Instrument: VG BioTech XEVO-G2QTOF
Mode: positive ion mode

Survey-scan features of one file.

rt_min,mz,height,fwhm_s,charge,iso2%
0.16,97.967,5.8e1,2,-,-
0.97,382.088,8.1e1,4,-,-
1.08,140.108,6.7e1,4,-,-
1.13,140.103,4.3e1,4,-,-
1.20,198.150,1.4e2,5,-,-
1.25,130.122,2.4e2,2,-,-
1.28,132.136,4.6e2,2,-,-
1.30,132.139,3.1e2,2,-,-
1.38,162.021,1.9e2,4,-,-
1.38,233.060,6.3e1,5,-,-
1.41,76.021,4.3e1,3,-,-
1.43,308.090,1.8e2,3,-,-
1.54,198.145,1.0e2,4,-,-
1.61,198.149,1.9e2,2,-,-
1.74,199.155,7.5e1,3,-,-
1.74,70.064,1.2e2,4,-,-
1.75,128.107,2.0e2,4,-,-
1.76,128.105,1.6e2,2,-,-
1.77,140.103,1.4e2,5,-,-
1.77,198.148,7.7e2,4,-,-
1.91,84.078,1.4e2,2,-,-
1.94,202.180,3.0e3,5,-,-
1.95,142.124,2.5e2,4,-,-
1.95,84.081,1.4e2,1,-,-
1.96,142.118,2.1e2,3,-,-
1.96,143.125,5.3e1,3,-,-
1.96,200.162,6.1e1,2,-,-
2.16,89.041,8.8e1,2,-,-
2.18,145.029,2.5e2,5,-,-
2.18,117.032,2.0e2,3,-,-
2.18,145.025,1.3e2,6,-,-
2.18,135.041,1.0e2,5,-,-
2.23,163.038,7.0e2,7,1,-
2.23,135.046,1.5e2,1,-,-
2.28,120.081,4.0e2,3,-,-
2.36,136.074,1.3e2,1,-,-
2.37,182.082,3.7e2,2,-,-
2.37,110.058,9.8e1,2,-,-
2.41,89.035,9.6e1,6,-,-
2.42,145.028,8.1e2,5,1,-
2.42,107.049,1.0e2,1,-,-
2.42,115.087,5.1e1,3,-,-
2.42,79.055,5.1e1,5,-,-
2.43,117.033,5.4e2,5,1,-
2.43,72.082,1.7e2,5,-,-
2.43,90.044,7.2e1,5,-,-
2.43,163.039,3.8e3,5,1,-
2.43,251.139,3.3e3,5,-,-
2.43,234.113,1.1e3,5,1,-
2.43,135.044,6.0e2,5,1,-
2.43,89.107,5.2e2,4,1,-
2.43,89.039,3.2e2,4,-,-
2.43,72.079,2.6e2,4,-,-
2.51,117.029,3.9e1,2,-,-
2.76,325.069,3.7e2,2,-,-
2.77,691.183,3.4e2,3,-,-
2.77,499.127,3.1e2,2,1,-
2.77,157.050,2.6e2,3,-,-
2.77,139.035,1.3e2,3,-,-
2.79,709.182,2.1e2,3,-,-
2.79,296.058,5.9e1,4,-,-
2.79,326.080,4.1e1,3,-,-
2.80,518.141,1.4e2,3,-,-
2.88,163.038,7.7e2,5,-,-
3.07,77.041,8.3e1,2,-,-
3.08,163.039,6.9e3,5,1,-
3.08,145.028,2.9e3,5,1,-
3.08,135.044,2.2e3,5,1,-
3.08,117.033,1.6e3,6,1,-
3.08,89.039,1.3e3,5,1,-
3.09,107.049,2.4e2,6,-,-
3.09,79.055,1.4e2,6,-,-
3.18,135.047,1.9e2,3,-,-
3.18,135.041,1.4e2,6,-,-
3.19,164.037,8.3e1,3,-,-
3.41,117.033,6.0e2,5,-,-
3.41,89.039,5.0e2,4,-,-
3.42,145.029,7.3e2,3,-,-
3.58,86.097,1.1e3,2,-,-
3.58,235.181,1.4e3,3,-,-
3.65,804.194,1.1e2,3,-,-
3.68,852.289,1.5e2,3,-,-
3.68,179.049,1.1e2,4,-,-
3.70,932.175,8.3e1,4,-,-
3.70,853.286,9.0e1,5,-,-
3.70,705.230,5.6e1,3,-,-
3.71,834.283,1.5e2,8,-,-
3.77,934.243,6.1e2,6,-,-
3.77,479.116,3.7e2,5,1,-
3.77,772.240,1.3e2,5,-,-
3.78,933.264,2.7e3,6,1,-
3.78,317.065,1.7e3,5,1,-
3.78,771.206,4.5e2,5,1,-
3.79,771.239,1.3e2,5,-,-
3.79,936.245,7.8e1,4,-,-
3.90,648.212,2.0e4,4,1,14
3.90,630.201,8.7e3,4,1,-
3.90,509.181,4.5e3,5,1,7
3.90,147.079,5.0e2,5,-,-
3.90,541.158,3.1e2,5,-,-
3.90,171.081,2.0e2,4,-,-
3.90,173.099,1.2e2,5,-,-
3.90,225.089,7.2e1,6,-,-
3.91,633.196,2.7e2,5,-,-
3.91,445.163,2.0e2,4,-,-
3.91,507.151,1.5e2,6,-,-
3.91,508.169,5.7e1,6,-,-
3.93,163.076,4.1e1,7,-,-
3.93,464.173,3.6e1,6,-,-
4.03,652.242,1.5e3,4,1,-
4.10,153.014,2.1e2,5,-,-
4.11,287.055,2.5e4,4,1,4
4.11,449.107,6.1e3,4,1,5
4.11,153.018,3.3e2,5,-,-
4.11,135.045,1.4e2,3,-,-
4.30,165.126,3.8e2,3,-,-
4.43,509.182,7.8e2,3,-,-
4.43,630.200,3.9e2,2,-,-
4.44,648.213,6.0e3,3,1,-
4.44,122.027,5.3e2,3,-,-
4.45,612.202,1.1e2,3,-,-
4.71,510.191,1.4e2,6,-,-
4.80,630.194,2.2e2,4,-,-
4.81,648.212,1.6e4,2,-,-
4.81,509.180,2.9e3,7,-,-
4.81,122.027,1.5e3,2,-,-
4.81,651.217,5.5e2,2,-,-
4.82,510.174,3.2e2,2,-,-
4.82,145.065,6.0e1,3,-,-
4.82,473.166,4.5e1,6,-,-
4.84,492.177,9.2e1,4,-,-
4.86,417.160,3.5e1,4,-,-
4.88,289.113,3.8e1,7,-,-
4.88,648.212,6.8e3,4,1,17
4.88,630.201,8.8e2,5,-,-
4.88,482.189,1.5e2,3,-,-
4.92,159.084,4.0e1,7,-,-
4.99,527.199,1.3e2,8,-,-
4.99,609.175,8.5e1,8,-,-
5.00,510.173,1.1e2,10,-,-
5.02,607.148,5.6e2,6,-,-
5.02,528.189,1.3e2,7,-,-
5.02,511.181,6.6e1,7,-,-
5.12,155.086,2.8e2,6,-,-
5.12,147.081,2.1e2,5,-,-
5.12,492.177,1.8e2,5,-,-
5.12,481.179,1.3e2,13,-,-
5.12,131.084,3.3e1,8,-,-
5.13,491.183,3.4e2,8,-,-
5.18,491.169,5.6e2,7,-,-
5.18,195.080,1.1e2,4,-,-
5.18,167.083,2.4e1,6,-,-
5.19,509.182,3.3e3,9,1,-
5.19,171.081,2.5e2,7,-,-
5.19,155.083,1.6e2,4,-,-
5.20,473.157,4.3e2,3,-,-
5.20,187.076,7.4e1,7,-,-
5.20,445.161,7.1e1,5,-,-
5.20,163.074,5.5e1,4,-,-
5.23,474.151,1.1e2,2,-,-
5.24,357.149,2.9e1,7,-,-
5.25,451.174,1.1e2,5,-,-
5.27,493.181,4.8e2,5,1,-
5.30,145.103,2.6e1,4,-,-
5.31,493.190,3.1e2,5,-,-
5.32,511.195,7.0e2,6,1,-
5.38,509.186,6.4e2,8,-,-
5.38,185.099,4.4e1,6,-,-
5.43,481.185,3.7e2,9,-,-
5.43,485.175,1.2e2,8,-,-
5.43,485.198,7.4e1,7,-,-
5.43,467.167,5.2e1,11,-,-
5.45,527.192,2.7e3,11,1,4
5.45,491.160,1.6e2,11,-,-
5.45,474.152,3.5e1,7,-,-
5.46,429.156,8.3e1,8,-,-
5.46,464.184,2.4e1,11,-,-
5.47,510.177,1.4e2,5,-,-
5.49,492.185,6.3e1,10,-,-
5.50,499.199,1.8e2,8,1,-
5.50,171.084,9.7e1,5,-,-
5.50,451.144,7.0e1,8,-,-
5.51,429.137,4.2e1,6,-,-
5.51,445.170,3.8e1,7,-,-
5.56,481.193,1.1e2,6,-,-
5.56,147.079,5.3e1,14,-,-
5.58,509.193,2.0e2,4,-,-
5.62,145.063,2.6e1,3,-,-
5.63,475.189,1.2e2,1,-,-
5.63,676.230,9.2e1,3,-,-
5.64,493.184,3.4e2,3,-,-
5.64,675.237,2.7e2,2,-,-
5.64,656.222,1.9e2,3,-,-
5.68,159.080,3.7e1,6,-,-
5.71,510.180,2.1e2,5,-,-
5.71,509.184,9.1e2,3,-,-
5.71,491.167,3.0e2,4,-,-
5.71,511.198,9.3e1,4,-,-
5.72,491.176,1.9e2,5,-,-
5.84,483.201,1.7e3,7,-,-
